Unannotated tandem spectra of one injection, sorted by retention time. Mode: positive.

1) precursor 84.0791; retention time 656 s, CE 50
strong (>30%): 56.0494
medium (5-30%): 41.0385 84.0807

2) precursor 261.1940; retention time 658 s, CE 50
strong (>30%): 84.0807 85.0839
weak (<5%): 244.1736 129.1022 130.1061 56.0494 147.1128 86.0963 148.1162

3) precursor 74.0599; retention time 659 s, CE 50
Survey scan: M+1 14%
strong (>30%): 74.0599 56.0494 57.0334

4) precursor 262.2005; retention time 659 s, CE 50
strong (>30%): 84.0806 85.0839
medium (5-30%): 86.0874
weak (<5%): 56.0494 245.1755 129.1020 86.0958 86.0810 130.1060 149.1177

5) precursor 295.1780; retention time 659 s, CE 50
strong (>30%): 84.0806 85.0839
weak (<5%): 129.1020 56.0494 130.1058 121.0842 278.1581 101.1070 120.0806 147.1125

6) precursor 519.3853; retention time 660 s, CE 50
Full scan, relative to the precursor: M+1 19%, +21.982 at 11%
strong (>30%): 84.0807 70.0652 129.1024 334.1603
medium (5-30%): 58.0366

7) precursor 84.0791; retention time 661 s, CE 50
strong (>30%): 56.0494 84.0806
medium (5-30%): 41.0385

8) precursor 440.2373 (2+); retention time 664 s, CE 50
strong (>30%): 228.4171 127.0869
medium (5-30%): 155.0816 612.3110 110.0715 156.0770 143.0811 555.2920 101.6958 99.6227

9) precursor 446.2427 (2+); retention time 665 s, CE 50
strong (>30%): 228.4246 244.1658
medium (5-30%): 129.1022 127.0867 147.1131 554.3043 625.3400 143.0816 171.0766 155.0818

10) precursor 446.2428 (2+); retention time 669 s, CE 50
strong (>30%): 244.1661 625.3402 228.4058 127.0866 129.1023 554.3059 143.0816 147.1127 171.0763 141.1029

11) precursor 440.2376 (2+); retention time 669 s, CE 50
strong (>30%): 127.0860 110.0715 156.0774 228.4019 228.4342 725.3883
medium (5-30%): 612.3050 171.0750 518.3183 775.6412

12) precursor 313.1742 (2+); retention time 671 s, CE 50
strong (>30%): 70.0650 228.4113 86.0965
medium (5-30%): 400.2308 469.6667 329.1950 523.1023 143.6077 140.4045 119.7453

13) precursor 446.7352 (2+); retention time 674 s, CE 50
strong (>30%): 228.4258
medium (5-30%): 244.1664 127.0870 129.1023 147.1136 625.3379 228.3950 141.1028 554.3052 155.0817

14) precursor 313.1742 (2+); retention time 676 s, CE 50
strong (>30%): 70.0650
medium (5-30%): 400.2290 127.0865 228.4050 86.0963 101.0710
weak (<5%): 329.1940 228.4356 249.1470 175.1198

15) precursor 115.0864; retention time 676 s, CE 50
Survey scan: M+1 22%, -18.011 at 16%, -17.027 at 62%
strong (>30%): 70.0650
medium (5-30%): 115.0861
weak (<5%): 97.0762

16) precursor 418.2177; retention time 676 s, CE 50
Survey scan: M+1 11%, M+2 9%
strong (>30%): 84.0808 70.0651 86.0961 130.0872

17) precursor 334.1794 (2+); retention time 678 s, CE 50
strong (>30%): 86.0598
medium (5-30%): 143.0816 400.2327 228.4268 127.0866 554.3052 155.0814 249.1457 497.2910 72.0808

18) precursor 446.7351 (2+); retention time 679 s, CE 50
strong (>30%): 228.4283 127.0868 625.3409 554.3044 155.0817 143.0817 141.1026 129.1022 255.1454
medium (5-30%): 171.0764

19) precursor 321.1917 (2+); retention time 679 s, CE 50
strong (>30%): 70.0651 84.0807 110.0711 228.4095
medium (5-30%): 251.1539 69.1931 144.2048

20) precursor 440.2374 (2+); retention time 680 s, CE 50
strong (>30%): 228.4222 127.0864
medium (5-30%): 725.3945 143.0813 244.1657 726.3969 136.0765 155.0812 784.0059
weak (<5%): 171.0759

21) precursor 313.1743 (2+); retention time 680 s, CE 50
strong (>30%): 70.0650
medium (5-30%): 400.2299 127.0869 228.4189 329.1917
weak (<5%): 255.1453 175.1179 115.0875 155.0819 245.3056

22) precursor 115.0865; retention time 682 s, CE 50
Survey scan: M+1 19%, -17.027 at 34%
strong (>30%): 70.0650
medium (5-30%): 115.0867
weak (<5%): 97.0758

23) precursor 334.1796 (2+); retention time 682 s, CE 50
strong (>30%): 86.0600
medium (5-30%): 400.2314 72.0807 143.0815 228.4265 554.2990 127.0867 228.4004 155.0826 93.7579

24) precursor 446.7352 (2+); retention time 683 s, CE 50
strong (>30%): 228.4174 127.0865 625.3407
medium (5-30%): 554.3098 143.0817 155.0829 753.6880 722.3929 208.1083 312.1693

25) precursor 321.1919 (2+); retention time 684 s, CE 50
strong (>30%): 70.0651 84.0807 110.0713
medium (5-30%): 228.4116 251.1511 100.0758 120.6842 84.0447

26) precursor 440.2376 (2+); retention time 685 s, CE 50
strong (>30%): 228.4118 127.0868 725.3856
medium (5-30%): 136.0761 143.0817 171.0770 155.0826 726.3857 114.5794 554.8086

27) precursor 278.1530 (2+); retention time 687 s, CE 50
strong (>30%): 84.0807 147.1129 104.0530 129.1026 130.0864
medium (5-30%): 61.0106 70.0650 228.4312 268.8281 105.8814

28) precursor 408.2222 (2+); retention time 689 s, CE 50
strong (>30%): 228.4239 86.0601
medium (5-30%): 427.2763 158.7024 149.9576 264.9499 591.1101 152.6940 571.3589 112.0870

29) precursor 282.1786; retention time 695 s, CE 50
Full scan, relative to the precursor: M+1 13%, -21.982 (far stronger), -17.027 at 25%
strong (>30%): 282.1804 169.0953 151.0843
medium (5-30%): 122.8769 98.9814 54.9910 126.1316

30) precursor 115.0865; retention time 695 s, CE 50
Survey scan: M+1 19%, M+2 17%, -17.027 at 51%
strong (>30%): 70.0650
medium (5-30%): 115.0863
weak (<5%): 97.0759 63.0724

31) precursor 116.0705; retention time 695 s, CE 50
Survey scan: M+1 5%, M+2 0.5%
strong (>30%): 70.0650
medium (5-30%): 116.0705

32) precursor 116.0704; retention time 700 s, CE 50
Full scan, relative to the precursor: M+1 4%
strong (>30%): 70.0650
medium (5-30%): 116.0705

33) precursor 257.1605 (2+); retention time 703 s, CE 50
strong (>30%): 98.0963 70.0650 84.0807 98.0601
medium (5-30%): 228.4068 139.0865 86.0966 288.2038 112.0869 209.0921

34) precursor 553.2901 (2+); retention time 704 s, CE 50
strong (>30%): 228.4285 129.1025 821.4278 667.3510 764.3970 127.0864
medium (5-30%): 228.3975 497.2899 155.0807 168.0778

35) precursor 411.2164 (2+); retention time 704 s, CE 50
strong (>30%): 127.0864 228.4172 667.3501
medium (5-30%): 155.0814 86.0599 554.3070 171.0762 143.0820 125.1232 115.0873

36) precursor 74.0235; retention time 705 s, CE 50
strong (>30%): 74.0236 56.0494 57.0334
weak (<5%): 46.0286 62.6057 70.7100

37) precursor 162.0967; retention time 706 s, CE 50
strong (>30%): 115.0879
medium (5-30%): 87.0736 98.0613 162.0965 100.0771
weak (<5%): 86.0659

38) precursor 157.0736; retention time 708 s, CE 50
strong (>30%): 111.0750
medium (5-30%): 110.0712 84.0635 94.0480 96.0637 83.0609
weak (<5%): 93.0445 95.0604 82.0527 83.0557

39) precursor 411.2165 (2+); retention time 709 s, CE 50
strong (>30%): 127.0865 667.3509
medium (5-30%): 86.0600 155.0818 171.0761 668.3543 143.0815 554.3101 268.1279 255.1443

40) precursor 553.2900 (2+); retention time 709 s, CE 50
strong (>30%): 228.4169
medium (5-30%): 129.1019 821.4193 825.2029 667.3521 600.3414 760.2633 1014.6344 402.1522 684.4293

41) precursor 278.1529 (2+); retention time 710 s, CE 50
strong (>30%): 84.0807
medium (5-30%): 129.1020
weak (<5%): 228.4283 147.1124 261.1267 70.0650 130.0861

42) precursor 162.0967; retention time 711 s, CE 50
strong (>30%): 115.0880
medium (5-30%): 87.0737 98.0614 100.0770 162.0967
weak (<5%): 86.0659

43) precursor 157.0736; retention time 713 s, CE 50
strong (>30%): 111.0751
medium (5-30%): 110.0712 84.0635 94.0480 96.0636 83.0609
weak (<5%): 93.0446 95.0603 82.0528 83.0557

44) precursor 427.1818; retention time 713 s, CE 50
strong (>30%): 268.0932 110.0715 314.0971 224.1023 83.0601 93.0442 86.0968 95.1242

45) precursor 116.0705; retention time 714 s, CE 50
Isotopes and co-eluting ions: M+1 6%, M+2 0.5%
strong (>30%): 70.0650
medium (5-30%): 116.0705

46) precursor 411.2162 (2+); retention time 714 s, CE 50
strong (>30%): 127.0865 667.3514
medium (5-30%): 228.4171 155.0814 411.2194 171.0770 86.0599 143.0813 668.3567 141.1023

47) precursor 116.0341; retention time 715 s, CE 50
strong (>30%): 70.0650

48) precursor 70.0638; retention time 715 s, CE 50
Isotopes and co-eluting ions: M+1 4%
strong (>30%): 70.0650
weak (<5%): 43.0541 68.0493

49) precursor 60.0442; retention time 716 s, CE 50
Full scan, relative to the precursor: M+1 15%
strong (>30%): 60.0443
medium (5-30%): 42.0337 43.0177
weak (<5%): 46.2203 55.0400

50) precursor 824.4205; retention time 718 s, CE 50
strong (>30%): 228.4269
medium (5-30%): 824.4203 268.5138 93.3192

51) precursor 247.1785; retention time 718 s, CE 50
strong (>30%): 84.0807 85.0840
medium (5-30%): 230.1579
weak (<5%): 56.0494 129.1023 130.1059 148.1165 72.0806 147.1131

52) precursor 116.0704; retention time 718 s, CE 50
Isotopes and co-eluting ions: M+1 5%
strong (>30%): 70.0651
medium (5-30%): 116.0705

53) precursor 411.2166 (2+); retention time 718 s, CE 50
strong (>30%): 127.0865 667.3519
medium (5-30%): 155.0813 86.0600 171.0760 228.4113 143.0821 255.1459 650.3244 497.2827

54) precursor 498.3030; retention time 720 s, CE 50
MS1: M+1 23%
strong (>30%): 70.0649 76.8870 117.0464 293.0051 359.0806 234.2978

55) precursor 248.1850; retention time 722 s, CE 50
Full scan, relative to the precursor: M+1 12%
strong (>30%): 84.0807 85.0840
medium (5-30%): 86.0873 231.1601
weak (<5%): 56.0494 248.1845 129.1022 72.0807 130.1059 149.1176

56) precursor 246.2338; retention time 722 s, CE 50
strong (>30%): 84.0807
weak (<5%): 129.1021 147.1128 229.1548 56.0494 72.0807

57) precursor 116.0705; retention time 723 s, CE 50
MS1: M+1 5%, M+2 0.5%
strong (>30%): 70.0651
medium (5-30%): 116.0706

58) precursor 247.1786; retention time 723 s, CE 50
strong (>30%): 84.0807 85.0840
medium (5-30%): 230.1581
weak (<5%): 56.0495 130.1061 129.1021 148.1169 147.1130

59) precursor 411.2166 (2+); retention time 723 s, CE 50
strong (>30%): 127.0865 667.3497 228.4011 228.4331 86.0600
medium (5-30%): 155.0819 171.0766 554.3055 768.1714 143.0818

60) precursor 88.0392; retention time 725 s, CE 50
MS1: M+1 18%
strong (>30%): 88.0393 42.0338 43.0178 70.0287
medium (5-30%): 46.0287 43.0543

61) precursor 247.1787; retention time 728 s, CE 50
strong (>30%): 84.0807 85.0840
weak (<5%): 70.0650 230.1577 148.1161 56.0494 130.1061 72.0807 129.1019 147.1124

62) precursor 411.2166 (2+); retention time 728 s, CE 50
strong (>30%): 228.4176 127.0871 667.3529
medium (5-30%): 701.6471 127.2482 125.9145 333.8457 397.9287 138.2711 147.7527

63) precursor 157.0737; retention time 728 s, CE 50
strong (>30%): 111.0751
medium (5-30%): 110.0712 84.0634 94.0480 83.0608 96.0637
weak (<5%): 84.0577 93.0449 70.0651 96.0570

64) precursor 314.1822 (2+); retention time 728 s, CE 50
strong (>30%): 228.4177 84.0808 139.0868 70.0651 402.2499 167.0818
medium (5-30%): 197.1028 86.0967 194.7575 518.9449

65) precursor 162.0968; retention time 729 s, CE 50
strong (>30%): 115.0880
medium (5-30%): 87.0738 100.0773 98.0616 162.0970
weak (<5%): 86.0661 72.0631 94.0094 116.0725

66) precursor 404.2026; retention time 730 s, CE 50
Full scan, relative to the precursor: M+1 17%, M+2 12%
strong (>30%): 84.0810 173.1286 72.0809 130.0864 128.0717 129.1024
medium (5-30%): 139.8995 86.0969 52.0075 86.0603

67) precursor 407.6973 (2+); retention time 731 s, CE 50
strong (>30%): 228.4106
medium (5-30%): 228.4425 129.1024 570.2990 653.3394 127.0867 153.1026 94.8771 316.4970 728.8665

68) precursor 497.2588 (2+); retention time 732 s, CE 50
strong (>30%): 228.4118 127.0870
medium (5-30%): 335.1901 621.3413 171.0769 151.1646 234.3981 316.5359 283.3809 180.7707

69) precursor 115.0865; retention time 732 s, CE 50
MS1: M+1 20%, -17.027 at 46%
strong (>30%): 70.0650
medium (5-30%): 115.0872
weak (<5%): 87.0740 98.0610 97.0760

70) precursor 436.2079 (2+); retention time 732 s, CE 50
strong (>30%): 127.0864 228.4176 570.2979 653.3365 155.0819
medium (5-30%): 112.0864 255.1447 717.3338 571.2941 654.3434

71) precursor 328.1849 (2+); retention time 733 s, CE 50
strong (>30%): 70.0651 72.0807 228.4246 84.0445
medium (5-30%): 388.2305 115.0870 209.0921 71.0490 328.1867 112.0875

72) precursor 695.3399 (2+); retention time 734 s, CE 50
strong (>30%): 187.1073 228.4058 936.4541 454.2304 197.1036 171.0769 908.4500 1203.5830 669.3312 641.3382

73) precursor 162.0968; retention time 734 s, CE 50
strong (>30%): 115.0879
medium (5-30%): 87.0739 162.0968 120.1379

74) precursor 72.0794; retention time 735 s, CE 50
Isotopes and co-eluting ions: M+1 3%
strong (>30%): 55.0542 72.0807
medium (5-30%): 57.0572

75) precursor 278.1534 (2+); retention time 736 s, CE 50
strong (>30%): 84.0807 228.4176 130.0865
medium (5-30%): 129.1024 70.0651 147.1124 104.0532 61.0105 341.3362 103.8743

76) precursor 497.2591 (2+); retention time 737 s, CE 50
strong (>30%): 228.4172
medium (5-30%): 127.0861 327.7433 223.5674 214.4341

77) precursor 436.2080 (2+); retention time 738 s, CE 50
strong (>30%): 127.0864 570.3009 653.3370 228.4269
medium (5-30%): 513.2774 780.0221 303.9759 228.4014 624.2759 155.0811

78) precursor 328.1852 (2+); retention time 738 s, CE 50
strong (>30%): 228.4034 70.0650 228.4358 72.0807
medium (5-30%): 158.3851 112.0867 264.3457 71.0495 116.4835 347.7448

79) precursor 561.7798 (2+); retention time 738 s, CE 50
strong (>30%): 228.4043 129.1023 228.4348 669.3332 187.1069 612.2944 142.3893 127.4765
medium (5-30%): 151.9496

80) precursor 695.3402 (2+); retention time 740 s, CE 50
strong (>30%): 228.4183 187.1084 197.1042 171.0766 936.4554 300.1205 454.2300 908.4604 1175.5709 155.0820

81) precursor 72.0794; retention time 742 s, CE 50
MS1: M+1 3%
strong (>30%): 55.0541 72.0807
medium (5-30%): 57.0572

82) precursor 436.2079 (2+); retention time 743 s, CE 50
strong (>30%): 228.4314 228.3985 127.0869 570.3000
medium (5-30%): 155.0820 462.3433 653.3403 202.1347 236.6511 553.8121

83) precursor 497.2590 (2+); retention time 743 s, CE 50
strong (>30%): 228.4305 228.3988
medium (5-30%): 155.0841 129.1027 171.0770 523.3155 226.9548 135.1340 211.0572

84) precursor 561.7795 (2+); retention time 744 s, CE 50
strong (>30%): 228.4334 228.4008 187.1083 669.3303 129.1022 908.4520 118.1268 225.7096 384.2733 499.2606

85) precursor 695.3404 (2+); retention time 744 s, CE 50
strong (>30%): 228.4227 936.4504 197.1033 187.1076 171.0770 454.2311 908.4559 155.0816 485.2465 669.3271

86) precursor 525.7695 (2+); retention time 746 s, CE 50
strong (>30%): 228.4175 127.0868 896.4675
medium (5-30%): 155.0810 629.3248 171.0771 584.4406 341.0399 245.1987

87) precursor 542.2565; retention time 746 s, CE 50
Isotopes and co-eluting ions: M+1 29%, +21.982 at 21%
strong (>30%): 70.0651 110.0715
medium (5-30%): 231.1708 76.9773

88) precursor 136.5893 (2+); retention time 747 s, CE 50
strong (>30%): 70.0650
medium (5-30%): 175.1188 60.0555 116.0704
weak (<5%): 91.0541 130.0972 71.0683 158.0923 228.4094

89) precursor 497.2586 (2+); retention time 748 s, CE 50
strong (>30%): 228.4314 228.3995 127.0864 525.2429 621.3467 141.1026 129.1024 244.1653 226.1561 750.3610

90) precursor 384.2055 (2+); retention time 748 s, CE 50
strong (>30%): 228.4297 228.3975 110.0717
medium (5-30%): 84.0807 156.0759 86.0606 171.0757 101.0710 461.2512 263.1102

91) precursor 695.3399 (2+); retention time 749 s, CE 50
strong (>30%): 228.4172 187.1070 171.0765 197.1025
medium (5-30%): 1175.5839 454.2280 936.4583 656.7280 254.6006 459.4445

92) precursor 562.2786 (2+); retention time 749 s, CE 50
strong (>30%): 228.4286 228.3962
medium (5-30%): 155.0822 127.0863 1053.7289 392.8995 149.4991

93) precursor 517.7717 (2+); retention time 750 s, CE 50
strong (>30%): 706.3690 566.2686 228.4280 791.3769 129.1022 639.3492 156.0764 301.1864 763.3870 171.0764

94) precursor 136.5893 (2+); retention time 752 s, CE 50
strong (>30%): 70.0650
medium (5-30%): 175.1189 60.0555 116.0705
weak (<5%): 130.0974 228.4225 158.0924 71.0681

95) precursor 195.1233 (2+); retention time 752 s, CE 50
strong (>30%): 228.4324 228.4006 84.0808 98.0602 70.0651 110.0714 86.0966 122.0714 84.0444 167.0927

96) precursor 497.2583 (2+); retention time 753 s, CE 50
strong (>30%): 228.4316 228.3985
medium (5-30%): 639.3431 706.3572 127.0869 445.7387 143.9229 342.4665 343.4105 137.5615

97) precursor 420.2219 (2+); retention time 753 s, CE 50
strong (>30%): 228.4172
medium (5-30%): 203.1040 637.3459 197.1041 609.3453 663.3867

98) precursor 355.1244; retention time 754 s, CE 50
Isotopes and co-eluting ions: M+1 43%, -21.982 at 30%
strong (>30%): 164.0824 136.0872 147.0552 119.0601 70.0651 110.0717 134.0722 337.2002
medium (5-30%): 107.0607 282.1933

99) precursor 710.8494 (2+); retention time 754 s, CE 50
strong (>30%): 710.8497 228.4029 228.4324 992.4728
medium (5-30%): 885.0898

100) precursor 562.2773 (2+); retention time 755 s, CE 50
strong (>30%): 228.4045 811.4063 228.4354 127.0871 155.0802
medium (5-30%): 141.1028 129.1025 121.2348 171.2586 201.7484

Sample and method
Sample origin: Escherichia coli
Instrument: Thermo Orbitrap Exploris 240
Material: culture supernatant
Time: 0 h
Dose: 4x MIC
Strain: clinical isolate
Title: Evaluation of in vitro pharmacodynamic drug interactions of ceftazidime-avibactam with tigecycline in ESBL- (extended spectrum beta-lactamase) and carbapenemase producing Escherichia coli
